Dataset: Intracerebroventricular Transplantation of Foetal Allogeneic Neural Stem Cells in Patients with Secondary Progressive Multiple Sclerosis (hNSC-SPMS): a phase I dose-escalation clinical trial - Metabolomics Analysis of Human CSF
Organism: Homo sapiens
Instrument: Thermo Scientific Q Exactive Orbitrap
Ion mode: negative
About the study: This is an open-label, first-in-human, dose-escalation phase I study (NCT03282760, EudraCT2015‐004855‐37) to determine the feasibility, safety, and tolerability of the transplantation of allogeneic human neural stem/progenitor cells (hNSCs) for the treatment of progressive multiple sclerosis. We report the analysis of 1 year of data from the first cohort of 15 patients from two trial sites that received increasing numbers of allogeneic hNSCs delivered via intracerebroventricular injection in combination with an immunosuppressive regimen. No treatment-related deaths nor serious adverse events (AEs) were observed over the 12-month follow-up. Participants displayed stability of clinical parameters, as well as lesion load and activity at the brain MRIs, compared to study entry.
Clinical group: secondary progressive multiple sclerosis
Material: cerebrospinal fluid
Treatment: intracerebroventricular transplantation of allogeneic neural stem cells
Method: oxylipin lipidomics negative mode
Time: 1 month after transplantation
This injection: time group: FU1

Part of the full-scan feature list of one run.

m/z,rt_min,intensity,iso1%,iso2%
300.0436,3.28,2.6e5,13,-
320.0328,3.28,2.3e5,-,-
686.0114,3.28,1.8e5,64,38
368.9771,3.28,1.7e5,24,53
416.9618,3.28,1.5e5,32,56
357.0152,3.28,1.3e5,-,-
287.0446,3.28,1.3e5,-,-
272.9925,3.28,1.2e5,-,-
301.0407,3.28,1.1e5,-,-
301.0056,3.28,8.9e4,-,-
227.9860,3.28,8.8e4,-,-
154.9463,3.28,8.0e4,-,-
421.0845,3.28,7.9e4,-,-
208.9752,3.28,7.1e4,-,-
359.0219,3.28,6.9e4,-,-
527.0207,3.28,6.7e4,34,-
321.0304,3.28,6.7e4,-,-
561.9756,3.28,6.6e4,-,-
454.9813,3.28,6.6e4,-,-
245.9965,3.28,5.2e4,-,-
228.9835,3.28,5.2e4,-,-
431.0308,3.28,4.3e4,-,-
458.0013,3.28,4.3e4,-,-
453.0126,3.28,4.1e4,-,-
246.9942,3.28,4.1e4,-,-
507.0307,3.28,3.6e4,-,-
240.0639,3.28,3.5e4,-,-
405.0532,3.28,3.2e4,-,-
383.0330,3.28,3.2e4,-,-
451.9309,3.28,3.1e4,-,-
393.0531,3.28,3.1e4,-,-
156.9802,3.28,2.9e4,-,-
446.9945,3.28,2.8e4,-,-
397.0035,3.28,2.8e4,-,-
459.9801,3.28,2.7e4,-,-
269.1510,3.28,2.6e4,-,-
486.9499,3.28,2.5e4,-,-
296.5169,3.28,2.3e4,-,-
730.1798,3.28,2.3e4,-,-
375.0246,3.29,1.4e5,28,17
461.9598,3.29,1.2e5,27,47
419.9605,3.29,6.8e4,-,-
400.9894,3.29,5.2e4,-,-
559.9963,3.29,4.8e4,-,-
420.9582,3.29,4.3e4,-,-
297.5825,3.29,3.9e4,-,-
441.9022,3.29,3.8e4,-,-
408.9306,3.29,3.4e4,-,-
443.8990,3.29,3.4e4,-,-
484.9495,3.29,3.1e4,-,-
215.0046,3.29,3.1e4,-,-
447.0642,3.29,2.7e4,-,-
571.1121,3.29,2.7e4,-,-
367.0343,3.29,2.5e4,-,-
511.1167,3.29,2.3e4,-,-
174.0012,3.29,2.2e4,-,-
227.1651,3.29,1.1e5,-,-
593.1230,3.29,5.6e4,-,-
627.3757,3.29,4.3e4,-,-
227.2015,3.29,2.4e4,-,-
172.9571,3.29,2.3e4,-,-
285.2073,3.30,4.5e4,-,-
656.1608,3.30,4.0e4,-,-
127.0384,3.30,2.7e4,-,-
256.2364,3.30,2.5e4,-,-
283.1918,3.30,2.4e4,-,-
202.9392,3.30,2.3e4,-,-
173.0299,3.30,2.2e4,-,-
261.0986,3.31,2.7e4,-,-
479.9444,3.31,2.4e4,-,-
191.1072,3.31,3.6e4,-,-
177.0914,3.33,3.9e4,-,-
585.9814,3.33,2.5e4,-,-
374.2451,3.34,6.8e4,-,-
420.2509,3.34,5.7e4,-,-
116.9198,3.35,3.4e4,-,-
268.1920,3.35,2.5e4,-,-
205.8393,3.35,2.5e4,-,-
329.2336,3.36,2.9e5,17,-
264.0304,3.36,3.2e4,-,-
207.8364,3.36,2.6e4,-,-
324.2181,3.37,6.1e4,-,-
130.9826,3.37,3.9e4,-,-
363.9247,3.38,3.2e5,-,-
365.9215,3.38,2.2e5,-,-
382.0030,3.38,2.0e5,-,-
328.9558,3.38,3.4e5,-,-
374.9539,3.38,1.8e5,-,-
484.9992,3.39,2.6e5,-,-
531.0442,3.39,2.2e5,-,-
600.0256,3.39,2.1e5,61,-
158.9776,3.39,1.5e5,-,-
536.0347,3.39,8.8e4,-,-
150.0078,3.40,3.0e5,-,-
463.2340,3.40,2.7e5,-,-
357.0138,3.40,2.5e5,-,-
221.0483,3.40,1.8e5,-,-
384.9496,3.40,1.7e5,-,-
294.9942,3.40,1.6e5,-,-
485.9957,3.40,1.6e5,-,-
530.0427,3.40,3.4e5,-,-
242.0383,3.40,3.2e5,-,-
310.9895,3.40,2.4e5,-,-
439.9224,3.40,2.2e5,-,-
151.0051,3.40,2.1e5,-,-
269.2124,3.40,2.0e5,-,-
375.0241,3.40,1.7e5,-,-
327.0339,3.40,1.4e5,-,-
287.0618,3.40,1.3e5,-,-
199.1334,3.40,1.0e5,-,-
277.0335,3.41,2.7e5,-,-
351.0342,3.41,2.6e5,-,-
383.0106,3.41,2.0e5,-,-
353.0310,3.41,2.0e5,-,-
441.9194,3.41,1.7e5,-,-
581.1406,3.41,1.3e5,-,-
353.0130,3.41,1.3e5,-,-
164.9265,3.41,1.3e5,-,-
166.0430,3.41,8.6e4,-,-
307.0348,3.41,3.6e5,-,-
381.9664,3.41,1.9e5,-,-
336.9893,3.41,1.2e5,-,-
505.9802,3.41,1.1e5,-,-
140.0706,3.42,1.1e5,-,-
131.0701,3.42,9.6e4,-,-
509.1188,3.42,2.8e5,-,-
203.0597,3.42,1.2e5,-,-
779.3659,3.42,8.9e4,-,-
135.0440,3.42,8.3e4,-,-
114.9327,3.42,7.2e4,-,-
100.9322,3.43,2.7e5,-,-
433.9645,3.43,1.2e5,-,-
106.0397,3.43,9.6e4,-,-
330.0294,3.43,7.6e4,-,-
101.9324,3.43,5.3e4,-,-
381.9504,3.43,4.9e4,-,-
330.9525,3.43,2.0e5,-,-
340.9812,3.43,1.6e5,-,-
356.0296,3.43,9.3e4,-,-
156.8938,3.43,6.6e4,-,-
382.0027,3.44,2.4e5,-,-
185.1176,3.44,1.5e5,-,-
355.9869,3.44,1.5e5,-,-
171.0266,3.44,1.2e5,-,-
321.9821,3.44,9.7e4,-,-
225.7570,3.44,7.1e4,-,-
141.0658,3.44,6.1e4,-,-
396.0182,3.44,5.7e4,-,-
166.9232,3.44,4.9e4,-,-
375.9499,3.44,2.4e5,-,-
353.0495,3.44,7.6e4,-,-
127.0501,3.44,6.9e4,-,-
192.9280,3.44,6.2e4,-,-
172.8292,3.44,6.1e4,-,-
164.8945,3.44,5.0e4,-,-
430.0057,3.45,1.3e5,-,-
398.0338,3.45,9.9e4,-,-
155.0815,3.45,7.9e4,-,-
297.9930,3.45,7.1e4,-,-
357.0252,3.45,5.9e4,-,-
451.9694,3.45,5.5e4,-,-
419.9771,3.45,4.5e4,-,-
423.9748,3.45,4.4e4,-,-
465.1117,3.45,3.9e4,-,-
302.9849,3.45,6.5e4,-,-
170.8323,3.45,6.2e4,-,-
123.9008,3.45,6.2e4,-,-
117.0180,3.45,5.5e4,-,-
105.0444,3.45,3.9e4,-,-
242.9427,3.46,8.9e4,-,-
158.8921,3.46,7.8e4,-,-
145.0495,3.46,7.4e4,-,-
131.0336,3.46,5.8e4,-,-
147.9202,3.46,5.3e4,-,-
464.2374,3.46,5.1e4,-,-
265.1426,3.46,5.0e4,-,-
299.1861,3.46,3.4e4,-,-
137.0233,3.46,3.3e4,-,-
187.9410,3.46,3.0e4,-,-
243.1602,3.46,2.4e5,-,-
159.8929,3.46,8.9e4,-,-
499.0900,3.46,7.8e4,-,-
145.0859,3.46,6.3e4,-,-
168.8353,3.46,4.5e4,-,-
178.9196,3.46,4.3e4,-,-
256.2358,3.46,4.1e4,-,-
160.8411,3.46,3.8e4,-,-
238.9548,3.46,3.1e4,-,-
145.0608,3.46,2.5e4,-,-
149.9358,3.47,5.9e4,-,-
165.0660,3.47,3.8e4,-,-
127.0386,3.47,3.5e4,-,-
169.0861,3.47,3.1e4,-,-
137.0264,3.47,2.3e4,-,-
346.0543,3.47,1.5e5,26,-
145.9296,3.47,7.2e4,-,-
245.9467,3.47,3.8e4,-,-
130.0497,3.47,3.1e4,-,-
136.8909,3.47,2.9e4,-,-
205.8395,3.47,2.8e4,-,-
189.9308,3.47,2.5e4,-,-
151.0390,3.47,2.5e4,-,-
154.9951,3.47,2.3e4,-,-
269.0342,3.47,2.3e4,-,-
494.1100,3.48,1.9e5,36,18
336.0252,3.48,3.4e4,-,-
145.9407,3.48,2.8e4,-,-
160.9977,3.48,2.7e4,-,-
339.9193,3.48,2.6e4,-,-
185.0423,3.48,2.4e4,-,-
167.0192,3.48,2.3e4,-,-
173.0446,3.48,2.3e4,-,-
180.9725,3.49,8.9e4,-,-
146.9222,3.49,7.6e4,-,-
201.0376,3.49,7.2e4,-,-
199.9405,3.49,6.3e4,-,-
279.9080,3.49,5.8e4,-,-
154.9462,3.49,3.9e4,-,-
168.1021,3.49,3.7e4,-,-
127.8690,3.49,3.5e4,-,-
137.0345,3.49,3.2e4,-,-
101.0230,3.49,3.2e4,-,-
114.9349,3.49,3.2e4,-,-
162.8381,3.49,3.1e4,-,-
147.0553,3.49,3.1e4,-,-
136.8619,3.49,3.1e4,-,-
183.1381,3.49,5.1e4,-,-
730.1794,3.49,2.7e4,-,-
194.0485,3.49,2.5e4,-,-
286.9696,3.49,2.3e4,-,-
247.1698,3.50,7.1e4,-,-
133.0396,3.50,4.8e4,-,-
356.2443,3.50,3.9e4,-,-
255.1218,3.50,3.4e4,-,-
267.9288,3.50,2.8e4,-,-
183.1131,3.50,2.6e4,-,-
179.9355,3.50,2.2e4,-,-
187.1332,3.50,1.5e5,16,-
511.1168,3.50,2.7e4,-,-
373.0452,3.51,2.2e5,22,15
270.2075,3.51,1.8e5,16,-
190.9277,3.51,1.1e5,-,-
164.0820,3.51,4.8e4,-,-
197.0927,3.51,2.7e4,-,-
204.9800,3.51,2.3e4,-,-
223.3754,3.51,3.5e5,-,-
653.1517,3.51,6.5e4,-,-
222.9334,3.51,4.2e4,-,-
136.8934,3.51,2.9e4,-,-
255.1347,3.51,2.7e4,-,-
194.9235,3.51,2.2e4,-,-
146.9375,3.52,1.6e5,-,-
445.2964,3.52,6.6e4,44,-
267.0725,3.52,3.2e4,-,-
225.9150,3.52,2.5e4,-,-
182.9205,3.52,2.2e4,-,-
443.2804,3.53,8.2e4,35,-
102.9474,3.53,5.8e4,-,-
111.0551,3.53,2.4e4,-,-
249.9780,3.53,3.3e5,7,-
146.9222,3.53,7.5e4,-,-
224.1654,3.53,6.9e4,-,-
227.1285,3.53,4.9e4,-,-
193.9259,3.53,3.7e4,-,-
226.9970,3.53,2.8e4,-,-
743.1400,3.53,2.6e4,-,-
387.0973,3.53,2.3e4,-,-
186.1128,3.53,2.2e4,-,-
143.0702,3.54,8.6e4,-,-
188.9486,3.54,5.1e4,-,-
138.0549,3.54,4.6e4,-,-
180.8990,3.54,3.4e4,-,-
150.0550,3.54,2.2e4,-,-
178.9768,3.54,1.1e5,-,-
143.0451,3.54,5.3e4,-,-
221.9827,3.54,3.7e4,-,-
239.9493,3.54,3.6e4,-,-
112.9979,3.54,2.5e4,-,-
148.9486,3.54,2.2e4,-,-
515.1215,3.55,9.9e4,24,-
255.1602,3.55,9.2e4,17,-
235.9441,3.55,8.7e4,-,-
625.3592,3.55,3.6e4,-,-
209.1176,3.55,2.9e4,-,-
505.0931,3.55,2.4e4,-,-
223.3761,3.55,2.8e5,-,-
222.6834,3.55,1.5e5,-,-
238.6771,3.55,6.6e4,-,-
207.9309,3.55,4.6e4,-,-
152.9775,3.55,4.5e4,-,-
103.9188,3.55,4.1e4,-,-
253.9549,3.55,4.0e4,-,-
376.0244,3.55,3.7e4,-,-
235.9258,3.56,8.5e4,-,-
146.9223,3.56,7.3e4,-,-
239.9031,3.56,4.5e4,-,-
232.9877,3.56,2.8e4,-,-
150.9145,3.56,2.6e4,-,-
339.9191,3.56,2.5e4,-,-
289.9368,3.57,1.7e5,-,-
303.9887,3.57,1.3e5,-,-
459.2028,3.57,8.2e4,-,-
431.2649,3.57,3.2e4,-,-
497.0929,3.57,1.1e5,-,-
191.1073,3.57,4.1e4,-,-
309.1706,3.57,3.3e4,-,-
264.0298,3.57,3.1e4,-,-
148.9791,3.58,2.8e4,-,-
208.9757,3.58,2.6e4,-,-
195.1384,3.58,1.4e5,13,-
211.1333,3.58,5.5e4,-,-
239.1283,3.58,3.6e4,-,-
223.1699,3.58,2.7e4,-,-
167.1432,3.58,2.4e4,-,-
608.0368,3.58,2.4e4,-,-
227.0040,3.59,3.5e5,-,-
403.9459,3.59,7.4e4,-,-
229.1802,3.59,4.9e4,-,-
405.0897,3.59,4.0e4,-,-
407.2439,3.59,3.4e4,-,-
430.2963,3.59,3.4e4,-,-
205.9881,3.59,3.3e4,-,-
292.9952,3.59,3.1e4,-,-
405.9426,3.59,3.0e4,-,-
206.9723,3.59,3.0e4,-,-
414.9828,3.59,2.6e4,-,-
316.0574,3.59,2.3e4,-,-
351.0345,3.60,2.0e5,21,50
439.9226,3.60,3.8e4,-,-
361.0635,3.60,5.8e4,-,-
413.9748,3.60,3.2e4,-,-
441.9198,3.60,2.3e4,-,-
315.0580,3.61,1.3e5,-,-
243.0177,3.61,3.2e4,-,-
249.1531,3.61,2.6e4,-,-
601.3232,3.61,1.0e5,28,-
118.9250,3.61,3.3e4,-,-
289.0693,3.61,3.0e4,-,-
221.0817,3.62,2.3e5,15,-
449.1504,3.62,6.0e4,-,-
656.1602,3.62,4.3e4,-,-
209.1540,3.62,2.8e4,-,-
325.2496,3.63,5.1e4,-,-
223.1334,3.63,3.7e4,-,-
430.3174,3.63,2.5e4,-,-
513.2835,3.63,8.4e4,31,-
481.2727,3.63,4.6e4,-,-
419.0509,3.63,3.7e4,-,-
427.0324,3.63,3.2e4,-,-
161.9612,3.63,2.2e4,-,-
202.9390,3.64,2.6e4,-,-
167.0192,3.65,1.5e5,-,-
187.0969,3.65,1.2e5,10,-
286.0640,3.65,7.8e4,-,-
287.0620,3.65,6.8e4,-,-
150.9877,3.65,3.8e4,-,-
372.2390,3.65,2.8e4,-,-
251.1288,3.65,2.2e4,-,-
150.0081,3.66,1.3e5,-,-
209.0667,3.66,7.9e4,-,-
239.4439,3.66,7.3e4,-,-
269.1312,3.66,4.7e4,-,-
239.1285,3.66,3.1e5,14,-
583.2565,3.66,2.4e5,42,-
225.1128,3.66,6.3e4,-,-
307.1166,3.66,4.8e4,-,-
223.3800,3.66,4.6e4,-,-
605.2383,3.66,3.4e4,-,-
153.0660,3.66,3.0e4,-,-
581.2406,3.66,2.6e4,-,-
339.1814,3.67,3.8e4,-,-
401.2543,3.67,2.2e4,-,-
311.0631,3.67,3.2e4,-,-
162.8925,3.68,1.0e5,-,-
297.1168,3.68,2.4e4,-,-
498.0933,3.69,4.5e4,-,-
451.0225,3.69,4.2e4,-,-
125.0344,3.69,3.1e4,-,-
448.3070,3.70,1.6e5,38,-
223.3755,3.70,1.1e5,-,-
315.1370,3.70,4.4e4,-,-
501.2045,3.70,7.0e4,-,-
238.6771,3.70,2.4e4,-,-
283.1106,3.71,1.6e5,18,-
222.6832,3.71,5.3e4,-,-
477.3223,3.71,4.6e4,-,-
455.2477,3.72,4.1e4,-,-
453.1416,3.72,4.0e4,-,-
279.1277,3.72,3.2e4,-,-
329.2335,3.72,2.9e5,18,-
309.1709,3.72,1.3e5,-,-
127.0389,3.72,3.3e4,-,-
301.0232,3.73,3.1e5,-,-
558.1194,3.73,2.7e5,28,8
227.1649,3.73,1.7e5,17,-
626.1072,3.73,5.9e4,-,-
345.2110,3.73,5.6e4,-,-
201.1127,3.73,4.7e4,-,-
548.0904,3.73,4.4e4,-,-
658.1357,3.73,4.0e4,-,-
